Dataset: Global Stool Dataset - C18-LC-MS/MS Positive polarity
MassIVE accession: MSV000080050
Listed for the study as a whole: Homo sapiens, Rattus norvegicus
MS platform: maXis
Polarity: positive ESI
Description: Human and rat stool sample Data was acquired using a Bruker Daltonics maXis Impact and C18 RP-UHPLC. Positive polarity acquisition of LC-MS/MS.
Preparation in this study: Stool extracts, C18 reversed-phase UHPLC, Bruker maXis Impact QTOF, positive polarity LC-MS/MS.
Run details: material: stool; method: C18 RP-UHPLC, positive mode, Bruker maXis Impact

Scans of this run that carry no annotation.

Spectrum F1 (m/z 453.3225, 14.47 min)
187.0307 , 100 | 453.3164 , 19 | 194.0143 , 14 | 237.2769 , 12 | 173.0116 , 11 | 188.0331 , 10 | 200.9442 , 10 | 112.8761 , 10 | 285.0915 , 10 | 288.1437 , 10 | 327.1024 , 10 | 363.1331 , 10 | 287.1459 , 9 | 165.1675 , 9 | 207.0679 , 9 | 228.0357 , 9 | 206.0423 , 9 | 218.0973 , 8 | 189.0298 , 8 | 279.0973 , 8 | 364.9346 , 8 | 239.0130 , 8 | 297.0963 , 8 | 315.0135 , 8 | 151.0080 , 8 | 395.1684 , 8 | 436.1942 , 8 | 328.0510 , 7 | 393.2200 , 7 | 180.9976 , 7 | 219.1259 , 7 | 365.1700 , 7 | 341.9185 , 7 | 451.2191 , 7 | 219.7914 , 7 | 269.8521 , 7

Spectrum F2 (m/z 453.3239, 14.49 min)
187.0308 , 100 | 241.0318 , 14 | 362.0092 , 10 | 451.2054 , 10 | 316.2002 , 8 | 175.0650 , 8 | 389.1512 , 8 | 191.0989 , 8 | 196.8931 , 8 | 267.1392 , 7 | 226.0654 , 7 | 150.9299 , 7 | 357.2032 , 7 | 210.0044 , 7 | 433.1898 , 7 | 169.0064 , 7 | 187.0758 , 7 | 351.1655 , 7 | 400.3392 , 7 | 204.1380 , 6 | 175.0334 , 6 | 297.0999 , 6 | 139.1568 , 6 | 385.3062 , 6 | 395.1580 , 6 | 153.0816 , 6 | 188.0637 , 6 | 188.0348 , 6 | 281.0451 , 6 | 186.0791 , 6 | 188.9807 , 6 | 205.0507 , 6 | 403.1640 , 6 | 199.0945 , 6 | 341.1179 , 6 | 397.3579 , 6

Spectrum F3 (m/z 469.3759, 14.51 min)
469.3721 , 100 | 329.1682 , 22 | 466.5340 , 21 | 301.1671 , 19 | 331.2342 , 18 | 364.9447 , 18 | 150.9739 , 17 | 207.9757 , 17 | 182.9578 , 16 | 413.1996 , 16 | 376.2302 , 16 | 467.1551 , 16 | 253.8773 , 15 | 107.9618 , 15 | 421.1977 , 15 | 341.2097 , 15 | 430.2986 , 15 | 214.2485 , 14 | 332.0451 , 14 | 157.0966 , 14 | 183.9998 , 14 | 435.1406 , 14 | 128.9699 , 13 | 199.0721 , 13 | 313.1537 , 13 | 367.8076 , 13 | 148.9802 , 13 | 217.0387 , 13 | 409.1854 , 13 | 434.3987 , 13 | 240.1115 , 12 | 345.2679 , 12 | 410.2010 , 12 | 413.2723 , 12 | 299.1591 , 12 | 184.8771 , 12

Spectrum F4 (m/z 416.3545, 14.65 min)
151.0714 , 100 | 416.3544 , 29 | 191.1025 , 23 | 150.0629 , 23 | 152.0769 , 14 | 177.0865 , 8 | 192.1027 , 6 | 135.0772 , 5 | 163.0701 , 5 | 137.0557 , 5 | 108.0506 , 4 | 153.0763 , 4 | 164.0790 , 4 | 123.0749 , 3 | 178.0901 , 3 | 122.0701 , 3

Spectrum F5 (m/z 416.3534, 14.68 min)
151.0712 , 100 | 191.1013 , 38 | 150.0619 , 22 | 416.3493 , 21 | 152.0779 , 17 | 177.0876 , 13 | 164.0750 , 12 | 192.1065 , 8 | 123.0775 , 7 | 173.0895 , 6 | 206.1280 , 5 | 414.3076 , 5 | 137.0964 , 5 | 134.8643 , 4 | 163.0694 , 4 | 152.1074 , 4 | 401.3407 , 4 | 122.0690 , 4 | 332.2697 , 4 | 150.0253 , 4 | 165.0796 , 4 | 259.1076 , 4 | 182.9363 , 4 | 174.0172 , 4 | 151.0301 , 3 | 391.1693 , 3 | 121.0940 , 3 | 138.0618 , 3 | 189.9959 , 3 | 414.4288 , 3 | 135.0755 , 3 | 329.1465 , 3 | 105.0632 , 3 | 161.0930 , 3 | 174.9861 , 3 | 121.0371 , 3

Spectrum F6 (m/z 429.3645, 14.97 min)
165.0876 , 100 | 164.0793 , 27 | 205.1168 , 20 | 163.1070 , 16 | 149.0934 , 14 | 166.0899 , 12 | 177.0870 , 12 | 175.1062 , 9 | 191.1026 , 8 | 137.0942 , 8 | 233.1523 , 8 | 187.1082 , 8 | 164.1067 , 8 | 219.1333 , 7 | 139.0710 , 6 | 190.0988 , 5 | 429.3665 , 5 | 119.0850 , 5 | 173.0908 , 5 | 135.0810 , 5 | 206.1246 , 5 | 427.1975 , 4 | 177.1217 , 4 | 201.1229 , 4 | 105.0638 , 4 | 178.0950 , 4 | 215.1389 , 4 | 261.1794 , 4 | 121.0644 , 4 | 220.1346 , 4 | 203.0988 , 3 | 359.2931 , 3 | 427.3516 , 3 | 427.2852 , 3 | 137.0559 , 3 | 218.1543 , 3

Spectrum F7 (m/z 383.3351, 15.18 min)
383.3357 , 100 | 187.1201 , 51 | 188.1223 , 7 | 213.1320 , 7 | 199.1193 , 6 | 369.3116 , 4 | 186.1129 , 4 | 174.1136 , 3 | 315.1973 , 3 | 151.1120 , 3 | 213.1926 , 3 | 359.1851 , 3 | 131.0698 , 3 | 173.1073 , 3 | 368.3104 , 3 | 182.0222 , 3 | 200.1219 , 3 | 205.1492 , 3 | 172.0910 , 3 | 243.1571 , 3 | 381.3271 , 3 | 167.0854 , 3 | 201.1356 , 3 | 212.9924 , 3 | 361.7665 , 3 | 135.0867 , 3 | 185.9451 , 3 | 345.2302 , 3 | 188.9987 , 3 | 214.2503 , 3 | 148.0005 , 3 | 189.0835 , 3 | 340.0863 , 2 | 109.9358 , 2 | 381.2255 , 2 | 103.0467 , 2

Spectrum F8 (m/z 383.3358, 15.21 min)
383.3367 , 100 | 187.1190 , 84 | 368.3146 , 18 | 188.1246 , 17 | 172.0923 , 9 | 199.1142 , 9 | 369.3107 , 8 | 186.1104 , 8 | 200.1227 , 8 | 174.1137 , 7 | 381.3090 , 6 | 257.1555 , 6 | 158.9095 , 6 | 186.1486 , 6 | 242.1788 , 5 | 55.9614 , 5 | 182.9918 , 5 | 213.1463 , 5 | 175.1211 , 5 | 136.9022 , 5 | 173.1022 , 5 | 343.2169 , 5 | 366.3254 , 5 | 381.2251 , 5 | 207.1300 , 5 | 315.1865 , 5 | 121.1082 , 4 | 173.1310 , 4 | 342.3594 , 4 | 167.0341 , 4 | 247.2628 , 4 | 368.3598 , 4 | 249.1041 , 4 | 201.1293 , 4 | 321.1745 , 4 | 202.1256 , 4

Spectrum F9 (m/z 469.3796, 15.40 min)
469.3823 , 100 | 155.0353 , 19 | 467.5287 , 19 | 173.0116 , 17 | 219.2086 , 17 | 275.1224 , 16 | 188.9780 , 15 | 285.1360 , 15 | 362.3661 , 15 | 162.9879 , 14 | 198.0805 , 14 | 357.0844 , 14 | 142.9429 , 14 | 167.0838 , 13 | 158.9591 , 13 | 330.0173 , 13 | 293.1089 , 12 | 107.9613 , 12 | 387.1908 , 12 | 235.0565 , 12 | 466.5075 , 12 | 152.1408 , 12 | 183.9431 , 11 | 239.0688 , 11 | 296.1387 , 11 | 334.9974 , 11 | 399.2718 , 10 | 285.2300 , 10 | 154.9932 , 10 | 243.0407 , 10 | 270.3134 , 9 | 301.2057 , 9 | 467.3422 , 9 | 251.1770 , 9 | 311.1143 , 9 | 353.1400 , 9

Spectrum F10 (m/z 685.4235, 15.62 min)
685.4244 , 100 | 683.4194 , 6 | 373.2160 , 6 | 669.5231 , 4 | 175.1319 , 4 | 581.0735 , 4 | 622.7582 , 4 | 580.9921 , 4 | 618.4451 , 4 | 529.3378 , 4 | 683.0715 , 4 | 393.2307 , 4 | 553.3611 , 4 | 178.0427 , 3 | 253.1099 , 3 | 482.1545 , 3 | 664.4307 , 3 | 343.0576 , 3 | 577.1368 , 3 | 651.3895 , 3 | 385.2737 , 3 | 642.1080 , 3 | 496.2492 , 3 | 309.1656 , 3 | 649.1891 , 3 | 452.2675 , 3 | 257.1166 , 3 | 596.2212 , 3 | 597.0417 , 3 | 599.4872 , 3 | 652.7849 , 3 | 497.2687 , 3 | 619.3798 , 3 | 620.4537 , 3 | 665.4918 , 3 | 411.2167 , 3

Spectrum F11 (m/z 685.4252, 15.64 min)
685.4220 , 100 | 683.4127 , 6 | 454.2655 , 6 | 488.3289 , 6 | 320.1987 , 5 | 262.8280 , 5 | 585.1396 , 5 | 597.4747 , 5 | 502.7535 , 5 | 644.1804 , 5 | 165.0820 , 5 | 682.4178 , 4 | 336.0657 , 4 | 473.3095 , 4 | 552.3301 , 4 | 312.2949 , 4 | 484.2786 , 4 | 295.1183 , 4 | 475.5479 , 3 | 484.9656 , 3 | 607.0992 , 3 | 683.3164 , 3 | 448.7409 , 3 | 473.1668 , 3 | 617.4329 , 3 | 664.3084 , 3 | 553.2975 , 3 | 593.1147 , 3 | 646.0485 , 3 | 682.3659 , 3 | 497.2864 , 3 | 621.4500 , 3 | 609.3837 , 3 | 299.1751 , 3 | 344.2039 , 3

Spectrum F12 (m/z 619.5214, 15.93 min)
619.5286 , 100 | 323.2508 , 47 | 324.2513 , 23 | 355.3151 , 11 | 617.4469 , 11 | 617.2025 , 11 | 145.1000 , 10 | 502.3356 , 10 | 189.1646 , 10 | 491.0569 , 10 | 212.0295 , 9 | 327.3591 , 9 | 573.5630 , 9 | 341.0875 , 8 | 572.1595 , 8 | 333.2004 , 8 | 475.9649 , 8 | 158.9586 , 8 | 321.2274 , 8 | 540.0073 , 8 | 164.9153 , 7 | 409.1922 , 6 | 224.9770 , 6 | 558.5527 , 6 | 313.1806 , 6 | 346.2316 , 6 | 430.3313 , 6 | 457.8361 , 6 | 582.5860 , 6 | 617.7755 , 6 | 616.3781 , 6

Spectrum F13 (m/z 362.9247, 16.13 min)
158.9636 , 100 | 226.9505 , 51 | 361.1347 , 15 | 239.0524 , 13 | 144.9905 , 12 | 330.3018 , 11 | 126.9783 , 10 | 232.0451 , 10 | 175.0111 , 9 | 294.1504 , 9 | 128.9548 , 9 | 228.9515 , 8 | 259.9942 , 8 | 219.0781 , 8 | 147.0152 , 8 | 182.8840 , 8 | 223.0977 , 8 | 167.9960 , 8 | 221.0863 , 8 | 219.2017 , 7 | 145.1030 , 7 | 319.1578 , 7 | 167.0852 , 7 | 151.0164 , 7 | 318.1013 , 7 | 121.0246 , 7 | 252.1189 , 6 | 347.1140 , 6 | 161.0941 , 6 | 361.0612 , 6 | 90.9768 , 6 | 231.1376 , 6 | 305.2685 , 6 | 321.1825 , 6 | 361.3483 , 6 | 159.9658 , 6

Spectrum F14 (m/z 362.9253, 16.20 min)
158.9620 , 100 | 226.9501 , 50 | 90.9770 , 27 | 268.0519 , 13 | 184.2193 , 12 | 254.8590 , 12 | 167.1439 , 12 | 148.9881 , 11 | 157.1023 , 11 | 255.1447 , 11 | 276.2232 , 11 | 165.8820 , 10 | 263.1667 , 10 | 119.9878 , 10 | 173.0754 , 10 | 141.0655 , 10 | 187.1120 , 10 | 144.0749 , 9 | 159.9671 , 9 | 325.2198 , 9 | 196.1032 , 9 | 205.0839 , 9 | 361.2191 , 9 | 275.2561 , 9 | 229.1499 , 9 | 263.1409 , 9 | 276.0746 , 9 | 240.0826 , 8 | 320.1637 , 8 | 282.1717 , 8 | 177.8781 , 8 | 120.8822 , 8 | 223.2189 , 8 | 278.1261 , 8 | 161.0130 , 8 | 361.1360 , 8

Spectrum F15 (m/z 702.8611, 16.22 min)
226.9495 , 100 | 158.9638 , 24 | 362.9252 , 14 | 227.9538 , 6 | 294.9371 , 6 | 296.8572 , 5 | 430.9104 , 4 | 699.8856 , 4 | 524.1673 , 4 | 228.9560 , 3 | 670.4200 , 3 | 371.8326 , 3

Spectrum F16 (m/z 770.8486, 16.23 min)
226.9501 , 100 | 430.9194 , 25 | 362.9200 , 24 | 158.9628 , 20 | 294.9362 , 12 | 280.8921 , 12 | 227.9526 , 9 | 249.1381 , 7 | 227.9927 , 7 | 498.9429 , 7 | 281.0041 , 6 | 350.7778 , 6 | 554.3710 , 6 | 317.2997 , 5 | 254.9604 , 5 | 228.0287 , 5 | 308.8972 , 5 | 454.8093 , 5 | 296.8689 , 5 | 428.8858 , 5 | 491.2647 , 5 | 291.9114 , 5 | 306.8841 , 5 | 292.8977 , 5 | 550.7451 , 5 | 670.4067 , 5 | 365.6866 , 5 | 385.8799 , 5 | 501.7218 , 5 | 525.8293 , 5 | 568.8796 , 5 | 294.8585 , 5 | 439.8599 , 5 | 588.7394 , 5 | 635.1744 , 5 | 227.1861 , 5
